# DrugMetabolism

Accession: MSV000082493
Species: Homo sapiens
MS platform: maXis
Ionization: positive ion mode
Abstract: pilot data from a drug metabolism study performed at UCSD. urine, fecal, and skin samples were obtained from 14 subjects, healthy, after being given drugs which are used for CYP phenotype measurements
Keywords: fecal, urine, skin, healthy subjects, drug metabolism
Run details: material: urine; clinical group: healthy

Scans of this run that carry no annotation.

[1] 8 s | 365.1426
133.923|1.00 235.960|0.49 244.112|0.62 293.942|0.59 315.991|0.82
318.911|0.59 336.862|0.59 359.899|0.59

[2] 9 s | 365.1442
84.954|0.63 125.033|0.81 161.983|0.96 237.029|0.89 246.958|0.85
266.969|1.00 305.257|0.89

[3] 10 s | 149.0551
84.956|0.06 102.966|0.05 105.030|0.14 132.001|0.06 149.057|1.00

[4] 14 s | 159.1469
83.044|0.07 90.973|0.49 98.916|0.16 98.980|0.20 100.072|0.09
101.007|0.09 114.065|0.18 116.045|0.16 116.986|0.08 129.028|0.13
137.001|0.09 157.049|0.13 159.146|1.00

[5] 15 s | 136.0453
76.070|0.04 76.917|0.02 125.046|0.02 136.044|1.00

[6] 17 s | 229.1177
116.068|0.06 128.054|0.03 130.047|0.03 131.026|0.02 132.063|0.12
141.034|0.06 144.137|0.04 150.084|0.06 156.076|0.03 169.032|0.20
171.076|0.03 182.090|0.02 184.109|0.03 215.021|0.04 229.118|1.00

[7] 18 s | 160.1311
83.046|0.02 101.058|0.04 136.928|0.01 137.075|0.01 142.042|0.01
142.086|0.11 148.957|0.02 160.131|1.00

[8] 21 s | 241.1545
89.936|0.01 116.044|0.01 124.970|0.01 126.067|0.01 127.038|0.01
127.057|0.01 128.033|0.01 128.105|0.01 150.044|0.01 154.069|0.02
155.965|0.01 160.054|0.01 162.056|0.01 164.051|0.01 165.060|0.04
166.069|0.03 168.089|0.04 170.075|0.01 178.068|0.01 179.079|0.01
180.088|0.01 181.088|0.01 187.106|0.01 195.074|0.05 195.933|0.01
196.081|0.11 197.096|0.01 198.082|0.01 202.997|0.01 204.087|0.01
222.092|0.04 223.116|0.01 224.059|0.01 225.012|0.01 225.123|0.01
241.153|1.00

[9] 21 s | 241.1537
124.068|0.01 126.063|0.01 127.057|0.01 128.102|0.01 136.071|0.01
139.983|0.01 150.052|0.01 152.055|0.01 152.963|0.01 154.933|0.01
161.978|0.01 163.073|0.01 165.063|0.06 166.048|0.01 166.071|0.01
168.086|0.04 179.078|0.04 180.084|0.02 188.924|0.01 192.083|0.01
193.931|0.01 195.074|0.01 196.046|0.01 196.080|0.07 197.036|0.01
197.093|0.01 198.090|0.01 208.074|0.01 211.939|0.01 219.031|0.01
222.099|0.03 223.100|0.01 223.144|0.01 224.055|0.01 239.152|0.01
241.154|1.00

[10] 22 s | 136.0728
91.049|0.11 110.989|0.07 118.915|0.04 119.046|0.43 136.073|1.00

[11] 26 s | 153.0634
136.037|0.17 153.063|1.00

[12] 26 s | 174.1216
84.034|0.03 85.941|0.04 104.069|0.03 125.068|0.02 130.120|0.02
132.037|0.02 136.927|0.02 143.078|0.03 146.965|0.02 151.005|0.02
156.058|0.03 174.121|1.00

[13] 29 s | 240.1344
105.029|0.32 109.099|0.30 119.011|0.44 130.084|0.53 134.093|0.77
135.096|0.33 139.021|0.54 150.046|0.39 152.029|0.68 155.042|0.63
165.051|0.42 170.075|0.39 172.963|0.46 179.080|0.77 182.058|0.47
187.965|0.47 196.095|0.42 201.007|0.33 203.924|0.40 211.933|0.68
218.972|0.42 223.110|1.00 224.113|0.65 232.981|0.32

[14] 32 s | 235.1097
84.077|0.18 86.050|0.06 119.087|0.07 130.048|0.06 130.083|1.00
141.026|0.07 157.092|0.08 164.057|0.05 167.042|0.04 172.080|0.14
176.103|0.06 188.973|0.05 211.942|0.10 211.968|0.08 212.959|0.06
216.104|0.06 217.066|0.06 219.041|0.05 220.021|0.05 235.109|0.72

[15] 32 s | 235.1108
84.076|0.17 110.092|0.07 112.072|0.05 113.962|0.05 114.033|0.05
129.975|0.04 130.083|1.00 131.090|0.05 132.060|0.05 136.930|0.04
140.046|0.05 140.106|0.03 142.964|0.03 153.073|0.06 154.940|0.10
156.038|0.05 157.097|0.09 168.973|0.04 170.913|0.06 172.075|0.24
183.053|0.04 201.114|0.03 202.053|0.06 211.933|0.04 216.089|0.11
217.063|0.04 217.096|0.14 217.987|0.08 218.093|0.04 229.038|0.05
235.110|0.82

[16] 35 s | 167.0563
84.955|0.07 114.966|0.05 124.040|0.07 125.979|0.06 133.053|0.08
143.998|0.05 149.041|0.05 149.097|0.07 150.013|0.06 150.097|0.04
152.067|0.11 153.074|0.06 162.006|0.12 167.054|1.00

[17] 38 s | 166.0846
84.956|0.03 103.050|0.02 110.031|0.02 118.939|0.01 120.077|1.00
121.077|0.04 131.044|0.05 139.998|0.01 143.996|0.02 148.045|0.01
149.059|0.09 164.049|0.01 166.085|0.48

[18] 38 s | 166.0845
110.031|0.04 120.077|1.00 121.080|0.06 131.050|0.03 149.057|0.04
166.084|0.44

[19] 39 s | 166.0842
120.077|1.00 121.080|0.06 131.046|0.03 149.057|0.05 166.085|0.50

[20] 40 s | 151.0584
110.005|0.06 123.951|0.07 128.043|0.08 132.069|0.09 151.058|1.00

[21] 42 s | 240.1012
142.933|0.07 168.077|0.07 175.089|0.08 175.982|0.06 195.123|0.10
222.099|0.07 236.948|0.10 240.099|1.00

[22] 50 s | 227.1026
109.088|0.07 116.065|0.32 155.072|0.07 181.096|0.19 181.938|0.10
182.090|0.06 186.951|0.07 202.951|0.05 204.962|0.08 204.984|0.09
207.978|0.07 209.096|0.08 227.105|1.00

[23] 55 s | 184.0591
116.932|0.05 123.998|0.04 125.020|0.43 125.982|0.04 126.019|0.05
131.971|0.04 141.956|0.12 142.086|0.04 142.959|0.05 143.994|0.04
150.982|0.06 154.060|0.06 159.966|0.21 161.010|0.06 161.971|0.07
166.048|0.19 177.950|0.04 177.966|0.04 181.010|0.04 184.058|1.00

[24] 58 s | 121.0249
120.009|0.02 120.040|0.29 121.026|1.00

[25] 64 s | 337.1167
185.017|0.37 210.084|0.39 216.028|0.43 218.979|0.50 254.951|0.48
266.979|0.76 289.998|0.50 292.894|0.50 319.183|0.46 335.025|1.00

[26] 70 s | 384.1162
136.058|0.05 162.073|0.06 163.077|0.07 164.911|0.06 234.077|0.12
252.072|1.00 253.074|0.15 258.939|0.07 310.938|0.05 322.208|0.10
331.205|0.05 351.025|0.05 384.121|0.56

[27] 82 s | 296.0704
84.039|0.10 88.036|0.06 130.047|0.44 131.048|0.07 161.129|0.09
167.023|1.00 168.029|0.07 176.070|0.09 181.047|0.07 190.956|0.07
200.088|0.07 205.023|0.08 214.970|0.08 215.013|0.07 235.078|0.05
235.805|0.05 237.199|0.10 240.152|0.07 296.073|0.17

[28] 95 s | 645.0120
278.099|0.15 350.843|0.18 466.782|0.19 470.097|0.19 487.906|0.15
500.878|0.18 501.896|0.15 501.925|0.14 502.568|0.19 509.874|0.17
516.440|0.17 527.825|0.15 540.713|0.17 547.838|0.16 595.247|0.16
602.020|0.16 636.713|0.13 645.019|1.00

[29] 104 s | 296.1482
85.022|0.20 107.050|0.05 129.074|0.04 133.014|0.03 178.116|0.04
235.937|0.04 237.076|0.08 254.898|0.03 256.998|0.02 259.170|0.04
279.224|0.03 292.991|0.04 296.152|1.00

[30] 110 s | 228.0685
116.069|0.03 122.060|0.02 125.068|0.03 135.067|0.02 144.980|0.03
146.959|0.02 150.053|0.06 152.043|0.02 163.065|0.02 163.936|0.02
166.072|0.03 181.064|0.02 181.947|0.02 186.950|0.02 198.041|0.04
198.074|0.10 199.076|0.04 204.041|0.02 208.954|0.03 228.068|1.00

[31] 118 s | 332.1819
149.059|1.00 150.061|0.14 187.105|0.19 195.966|0.04 215.102|0.03
216.105|0.04 227.116|0.04 236.084|0.03 291.017|0.05 313.112|0.03
313.154|0.04 316.149|0.05 319.923|0.05

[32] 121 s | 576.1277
105.029|0.04 180.065|0.07 192.034|0.08 202.044|0.03 210.041|0.07
218.009|0.05 228.054|0.06 236.023|0.09 254.031|0.14 255.046|0.04
272.045|0.03 291.024|0.03 309.055|0.02 310.087|0.02 327.098|0.08
341.013|0.03 345.114|0.14 353.074|0.04 358.058|0.03 363.041|0.03
371.090|0.05 383.068|0.03 383.094|0.03 387.163|0.03 397.074|0.31
397.386|0.02 398.077|0.11 399.061|0.02 414.381|0.02 415.082|1.00
415.161|0.03 416.083|0.15 419.076|0.03 452.188|0.02 454.855|0.03
472.494|0.03

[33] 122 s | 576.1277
149.061|0.05 165.032|0.05 174.021|0.05 202.047|0.14 210.044|0.08
218.008|0.10 232.049|0.06 236.028|0.15 253.035|0.05 254.033|0.27
288.992|0.07 295.064|0.06 328.110|0.05 335.117|0.05 343.105|0.05
355.983|0.07 372.088|0.07 379.050|0.05 382.085|0.05 395.954|0.05
397.029|0.06 397.071|0.38 397.989|0.08 398.079|0.17 400.047|0.06
408.051|0.05 409.954|0.07 415.083|1.00 416.046|0.07 416.091|0.34
417.057|0.07 417.094|0.06 433.092|0.06 439.117|0.05 528.226|0.06
561.125|0.05

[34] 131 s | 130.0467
83.056|0.04 84.039|0.33 85.042|0.05 86.016|0.02 97.002|0.02
130.046|1.00

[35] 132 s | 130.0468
83.058|0.05 84.040|0.37 111.044|0.06 130.047|1.00

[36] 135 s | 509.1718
122.017|0.08 137.076|0.15 152.046|0.19 153.094|0.09 230.045|0.07
232.088|0.08 243.132|0.07 257.089|0.08 260.164|0.08 265.116|0.46
267.138|0.10 271.164|0.12 284.138|0.08 285.139|0.15 286.091|0.07
287.142|0.08 299.167|0.11 300.171|0.12 301.168|0.18 302.173|0.10
330.106|0.09 331.127|0.66 332.134|0.10 334.211|0.07 337.104|0.09
346.954|0.07 352.942|0.07 365.189|0.07 388.992|0.08 398.992|0.07
427.013|0.08 441.056|0.07 447.185|0.08 492.055|0.10 500.481|0.09
509.175|1.00

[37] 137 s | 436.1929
122.021|0.05 149.021|0.03 155.064|0.03 187.098|0.03 201.123|0.09
216.035|0.06 226.247|0.05 235.025|0.04 243.161|0.03 245.142|0.04
258.181|0.04 259.043|0.04 260.168|0.14 261.168|0.04 262.172|0.04
263.094|0.05 264.004|0.03 269.924|0.03 316.094|0.05 316.961|0.03
323.018|0.03 333.096|0.05 337.109|0.07 337.162|0.04 339.070|0.05
365.014|0.04 371.118|0.04 377.013|0.03 379.046|0.07 434.212|0.25
436.197|1.00

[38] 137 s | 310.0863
85.024|0.02 88.034|0.04 130.046|0.25 131.054|0.04 135.034|0.01
149.059|0.03 164.032|0.01 180.031|0.01 181.042|1.00 181.182|0.01
182.045|0.12 183.041|0.05 199.019|0.02 237.151|0.01 246.969|0.01
249.030|0.01 252.088|0.01 257.057|0.01 310.086|0.10

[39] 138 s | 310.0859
88.036|0.02 100.064|0.01 130.046|0.25 131.051|0.02 135.037|0.01
172.951|0.01 181.006|0.02 181.041|1.00 182.046|0.08 183.037|0.02
183.082|0.01 184.973|0.01 199.022|0.03 200.024|0.02 244.983|0.02
285.030|0.01 304.021|0.01 310.086|0.16

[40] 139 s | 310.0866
84.038|0.05 88.037|0.04 128.067|0.04 130.045|0.20 131.051|0.10
135.037|0.12 153.056|0.08 167.026|0.08 177.030|0.04 181.042|1.00
182.041|0.17 194.149|0.06 194.970|0.05 199.018|0.04 215.012|0.05
219.099|0.04 240.137|0.05 247.031|0.04 251.110|0.04 265.056|0.05
274.087|0.07 290.134|0.04 291.232|0.06 298.118|0.04 308.110|0.07
308.145|0.04 308.206|0.05
